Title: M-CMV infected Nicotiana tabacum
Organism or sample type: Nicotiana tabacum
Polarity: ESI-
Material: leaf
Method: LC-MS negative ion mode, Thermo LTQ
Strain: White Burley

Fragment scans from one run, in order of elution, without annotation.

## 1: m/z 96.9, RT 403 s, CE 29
mz           Relative
-------------------------
96.7         100
52.8         3

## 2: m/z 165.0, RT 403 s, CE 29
mz           Relative
-------------------------
165.0        20
148.8        38
147.0        26
145.6        9
136.9        64
135.9        25
132.9        14
120.9        12
119.8        11
102.9        15
101.8        100
101.0        16
74.7         18
73.8         21

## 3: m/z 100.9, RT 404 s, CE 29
mz           Relative
-------------------------
100.7        100
82.9         1
81.7         2

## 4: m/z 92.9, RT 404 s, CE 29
mz           Relative
-------------------------
92.8         100
89.9         1

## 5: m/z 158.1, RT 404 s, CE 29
mz           Relative
-------------------------
158.0        100
138.9        1
128.7        1
114.0        1
112.9        1
111.9        1

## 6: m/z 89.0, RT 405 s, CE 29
mz           Relative
-------------------------
88.8         100
88.0         16

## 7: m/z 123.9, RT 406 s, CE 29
mz           Relative
-------------------------
123.8        39
104.9        12
103.8        4
79.5         82
61.7         100

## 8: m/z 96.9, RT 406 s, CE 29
mz           Relative
-------------------------
96.7         100
52.7         3

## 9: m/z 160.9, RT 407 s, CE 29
mz           Relative
-------------------------
161.0        17
142.8        22
132.9        37
130.9        40
116.8        90
114.9        9
112.8        11
100.8        100
98.9         6
96.8         7
88.8         16
72.8         23
70.8         6
58.7         9

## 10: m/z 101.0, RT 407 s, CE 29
mz           Relative
-------------------------
100.8        100
82.9         1
81.8         2
72.8         1

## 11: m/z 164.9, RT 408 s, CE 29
mz           Relative
-------------------------
164.8        18
148.8        27
146.9        34
136.9        58
136.0        26
133.0        15
131.8        8
120.8        19
102.8        27
101.7        100
100.7        16
86.6         8
74.8         15
74.0         22

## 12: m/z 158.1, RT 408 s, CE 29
mz           Relative
-------------------------
158.0        100
139.0        1
114.9        1
112.9        2
111.9        1

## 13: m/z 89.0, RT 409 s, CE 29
mz           Relative
-------------------------
88.7         100
75.9         1

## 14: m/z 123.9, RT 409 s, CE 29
mz           Relative
-------------------------
123.8        41
104.9        15
103.8        5
79.7         71
79.1         19
61.7         100

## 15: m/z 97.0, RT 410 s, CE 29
mz           Relative
-------------------------
96.7         100
52.8         3

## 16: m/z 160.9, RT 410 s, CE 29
mz           Relative
-------------------------
161.0        21
142.8        17
132.9        41
130.9        64
129.9        7
116.8        91
114.9        15
112.8        14
100.9        100
96.9         8
88.9         10
86.8         6
72.9         16
58.7         15

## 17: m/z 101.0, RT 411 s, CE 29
mz           Relative
-------------------------
100.9        100
81.8         3
72.9         2

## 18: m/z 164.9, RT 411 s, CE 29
mz           Relative
-------------------------
165.0        27
148.8        22
147.0        24
136.8        86
135.9        23
132.9        14
131.8        10
120.9        23
102.9        16
101.9        100
100.9        15
75.9         7
74.8         12
73.8         18

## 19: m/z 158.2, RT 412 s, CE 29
mz           Relative
-------------------------
158.0        100
140.0        1
138.9        2
114.9        1
112.9        1

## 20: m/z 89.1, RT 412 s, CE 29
mz           Relative
-------------------------
88.7         100
88.0         15

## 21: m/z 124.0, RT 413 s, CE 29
mz           Relative
-------------------------
123.8        35
104.9        8
104.0        8
79.8         62
79.1         23
61.8         100

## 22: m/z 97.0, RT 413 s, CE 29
mz           Relative
-------------------------
96.8         100
52.7         2

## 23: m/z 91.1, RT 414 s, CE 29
mz           Relative
-------------------------
90.7         100
89.2         4

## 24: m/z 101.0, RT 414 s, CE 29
mz           Relative
-------------------------
100.8        100
81.7         2
72.8         1

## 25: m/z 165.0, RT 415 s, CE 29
mz           Relative
-------------------------
165.0        23
148.9        30
146.8        27
137.0        99
136.0        30
133.0        26
131.9        14
120.8        28
102.8        25
101.7        100
100.6        15
75.7         13
74.8         16
73.9         28

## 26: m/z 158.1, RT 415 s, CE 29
mz           Relative
-------------------------
158.1        100
139.9        1
139.0        1
112.9        2

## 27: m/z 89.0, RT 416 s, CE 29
mz           Relative
-------------------------
88.7         100
74.9         1
59.0         1

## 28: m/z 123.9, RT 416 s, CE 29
mz           Relative
-------------------------
123.7        44
104.8        9
79.7         66
79.0         8
61.6         100

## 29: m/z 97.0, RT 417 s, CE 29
mz           Relative
-------------------------
96.7         100
52.7         4

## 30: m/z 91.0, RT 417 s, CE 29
mz           Relative
-------------------------
90.8         100
88.7         2

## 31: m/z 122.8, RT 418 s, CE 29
mz           Relative
-------------------------
122.9        100
105.8        2
104.9        2
102.9        2
93.7         5
85.1         1
77.8         7
62.1         1
60.9         1
59.8         4

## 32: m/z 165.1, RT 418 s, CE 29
mz           Relative
-------------------------
165.0        26
148.8        17
146.9        25
145.9        15
137.0        79
135.9        29
132.9        9
131.9        10
120.9        23
118.0        9
102.7        23
101.8        100
74.8         20
73.8         25

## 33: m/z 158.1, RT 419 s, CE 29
mz           Relative
-------------------------
158.1        100
140.0        1
139.1        1
114.9        1
113.9        1
112.9        1
112.0        1

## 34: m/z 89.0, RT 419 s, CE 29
mz           Relative
-------------------------
88.7         100
87.8         9

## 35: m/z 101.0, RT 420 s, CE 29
mz           Relative
-------------------------
100.8        100
81.9         2
72.8         1

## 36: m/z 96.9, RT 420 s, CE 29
mz           Relative
-------------------------
96.7         100
52.8         3

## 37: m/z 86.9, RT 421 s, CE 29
mz           Relative
-------------------------
86.7         100
85.7         15

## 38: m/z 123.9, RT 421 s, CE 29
mz           Relative
-------------------------
123.8        41
104.9        12
79.8         52
79.2         28
61.6         100

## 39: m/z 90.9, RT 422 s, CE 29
mz           Relative
-------------------------
90.8         100
88.8         2
73.0         1
61.0         1

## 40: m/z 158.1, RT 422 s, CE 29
mz           Relative
-------------------------
158.0        100
141.1        1
138.9        1
112.9        2

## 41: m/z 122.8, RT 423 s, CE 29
mz           Relative
-------------------------
122.9        100
105.7        3
104.9        7
104.0        8
93.8         3
92.7         3
79.9         2
78.0         6
59.8         8
58.8         3

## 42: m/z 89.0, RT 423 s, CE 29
mz           Relative
-------------------------
88.8         100
74.9         1

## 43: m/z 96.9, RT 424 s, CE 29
mz           Relative
-------------------------
96.6         100
52.8         3

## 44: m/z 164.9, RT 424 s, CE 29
mz           Relative
-------------------------
164.9        21
148.8        28
147.0        32
136.8        78
136.0        23
132.9        17
120.9        25
119.9        11
118.8        10
102.8        18
101.9        100
100.6        12
74.7         14
73.7         16

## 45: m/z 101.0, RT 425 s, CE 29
mz           Relative
-------------------------
100.8        100
81.9         2

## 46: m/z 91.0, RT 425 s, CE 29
mz           Relative
-------------------------
90.6         100
89.0         2
70.8         1

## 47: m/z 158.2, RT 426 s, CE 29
mz           Relative
-------------------------
158.1        100
138.9        2
112.9        2
111.0        1

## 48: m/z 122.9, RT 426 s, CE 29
mz           Relative
-------------------------
122.8        100
105.9        5
104.9        7
104.0        3
93.7         4
79.8         4
77.9         4
59.9         4
58.5         4

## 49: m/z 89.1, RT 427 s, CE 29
mz           Relative
-------------------------
88.8         100
58.9         1

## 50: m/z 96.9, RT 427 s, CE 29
mz           Relative
-------------------------
96.8         100
52.8         2

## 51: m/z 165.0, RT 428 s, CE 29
mz           Relative
-------------------------
164.9        30
149.0        15
137.0        80
135.8        18
134.0        10
132.8        14
131.9        9
121.0        18
119.0        9
102.9        13
101.8        100
101.0        9
74.8         16
73.8         16

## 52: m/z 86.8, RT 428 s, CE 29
mz           Relative
-------------------------
86.7         100
85.8         15

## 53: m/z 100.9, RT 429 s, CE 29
mz           Relative
-------------------------
100.7        100
81.8         3

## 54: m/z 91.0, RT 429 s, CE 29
mz           Relative
-------------------------
90.8         100
60.0         1

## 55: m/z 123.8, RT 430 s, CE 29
mz           Relative
-------------------------
123.9        39
104.8        8
103.9        4
79.7         89
78.7         10
61.8         100

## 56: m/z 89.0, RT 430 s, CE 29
mz           Relative
-------------------------
88.8         100
70.9         1

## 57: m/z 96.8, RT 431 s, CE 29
mz           Relative
-------------------------
96.7         100
52.7         2

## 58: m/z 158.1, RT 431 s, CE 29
mz           Relative
-------------------------
157.9        100
138.9        2
127.9        1
112.9        2
96.9         1

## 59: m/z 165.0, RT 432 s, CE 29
mz           Relative
-------------------------
165.0        25
148.9        23
146.9        19
136.9        80
135.8        21
132.9        15
121.0        24
116.0        9
102.9        16
101.7        100
100.8        18
74.9         17
73.9         10
73.2         11

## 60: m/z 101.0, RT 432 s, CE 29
mz           Relative
-------------------------
100.8        100
81.9         3
73.0         1

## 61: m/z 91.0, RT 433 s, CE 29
mz           Relative
-------------------------
90.8         100
89.8         20

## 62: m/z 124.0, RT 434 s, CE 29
mz           Relative
-------------------------
123.8        34
104.9        10
103.8        5
79.6         72
61.7         100

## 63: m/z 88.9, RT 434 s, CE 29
mz           Relative
-------------------------
88.7         100
70.9         1

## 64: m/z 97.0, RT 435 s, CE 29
mz           Relative
-------------------------
96.6         100
52.7         3

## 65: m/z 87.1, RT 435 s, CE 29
mz           Relative
-------------------------
86.7         100
85.7         10

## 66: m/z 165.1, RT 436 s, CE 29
mz           Relative
-------------------------
164.8        19
148.9        14
146.9        18
136.9        60
136.0        31
132.7        13
121.8        11
121.0        32
102.8        23
101.7        100
92.9         9
75.9         8
74.9         16
73.7         13

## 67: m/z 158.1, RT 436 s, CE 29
mz           Relative
-------------------------
158.0        100
140.9        1
140.0        1
138.9        2
128.8        1
113.0        2

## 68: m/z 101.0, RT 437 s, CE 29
mz           Relative
-------------------------
100.9        100
81.8         2
72.9         1

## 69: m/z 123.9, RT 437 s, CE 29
mz           Relative
-------------------------
123.9        36
104.9        8
79.7         60
79.1         19
61.7         100

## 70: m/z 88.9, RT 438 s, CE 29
mz           Relative
-------------------------
88.7         100
87.8         9

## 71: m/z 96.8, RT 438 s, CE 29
mz           Relative
-------------------------
96.7         100
52.7         3

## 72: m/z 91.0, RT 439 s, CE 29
mz           Relative
-------------------------
90.6         100
89.6         17

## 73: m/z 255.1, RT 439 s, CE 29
mz           Relative
-------------------------
255.3        100
247.2        6
246.4        6
242.8        12
241.8        5
237.1        43
236.1        22
234.5        8
226.0        9
193.2        13
181.1        10
178.9        9
127.1        14
88.8         10

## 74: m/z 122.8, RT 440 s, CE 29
mz           Relative
-------------------------
122.9        100
105.9        3
104.9        7
93.8         8
90.9         1
77.8         5

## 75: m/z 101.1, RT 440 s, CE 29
mz           Relative
-------------------------
100.8        100
81.8         2
75.9         1
72.9         1

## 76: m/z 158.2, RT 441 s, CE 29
mz           Relative
-------------------------
158.0        100
140.9        1
140.1        1
139.0        2
128.9        1
115.0        1
114.0        1
112.8        2
111.0        1
98.9         1
96.9         1

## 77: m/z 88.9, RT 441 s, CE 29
mz           Relative
-------------------------
88.7         100
87.8         9

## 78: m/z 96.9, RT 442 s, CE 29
mz           Relative
-------------------------
96.7         100
52.6         3

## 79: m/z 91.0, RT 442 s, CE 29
mz           Relative
-------------------------
90.8         100
89.2         2
71.9         1
70.7         1

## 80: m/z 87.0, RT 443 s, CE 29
mz           Relative
-------------------------
86.8         100
85.9         13

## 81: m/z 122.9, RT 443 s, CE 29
mz           Relative
-------------------------
122.9        100
104.8        6
103.8        2
92.9         2
79.9         1
77.8         3
61.9         1
59.8         4
58.9         4

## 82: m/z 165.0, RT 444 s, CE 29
mz           Relative
-------------------------
164.9        32
148.9        26
147.0        32
136.7        91
135.9        28
132.9        16
120.9        37
118.8        12
117.8        11
103.0        26
102.0        100
100.9        22
74.8         16
73.7         22

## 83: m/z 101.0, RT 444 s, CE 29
mz           Relative
-------------------------
100.8        100
82.9         1
81.9         3
72.8         1

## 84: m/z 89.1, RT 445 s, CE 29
mz           Relative
-------------------------
88.7         100

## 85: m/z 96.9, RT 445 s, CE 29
mz           Relative
-------------------------
96.8         100
52.8         4

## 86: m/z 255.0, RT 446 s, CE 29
mz           Relative
-------------------------
255.1        100
247.0        14
245.9        16
242.4        15
241.0        26
237.2        54
235.9        9
232.7        13
231.9        5
211.1        14
193.1        6
184.0        5
167.1        5
162.0        6

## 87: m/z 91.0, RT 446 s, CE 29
mz           Relative
-------------------------
90.8         100
88.8         2

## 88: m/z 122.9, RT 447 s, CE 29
mz           Relative
-------------------------
122.8        100
104.8        2
104.0        9
103.0        1
94.9         1
94.0         1
77.7         7
59.8         3

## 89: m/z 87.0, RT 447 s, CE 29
mz           Relative
-------------------------
86.7         100
85.8         13

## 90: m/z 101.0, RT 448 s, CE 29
mz           Relative
-------------------------
100.8        100
82.9         1
81.8         3

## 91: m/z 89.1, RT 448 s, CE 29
mz           Relative
-------------------------
88.8         100
85.9         1
59.0         1

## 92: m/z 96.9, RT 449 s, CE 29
mz           Relative
-------------------------
96.7         100
52.7         2

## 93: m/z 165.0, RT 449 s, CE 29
mz           Relative
-------------------------
165.0        23
149.0        11
148.4        13
147.0        28
136.7        59
135.9        20
132.9        19
121.0        32
117.9        8
102.8        14
101.8        100
75.9         8
74.8         11
73.7         19

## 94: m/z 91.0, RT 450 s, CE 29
mz           Relative
-------------------------
90.8         100
89.0         3
70.9         1
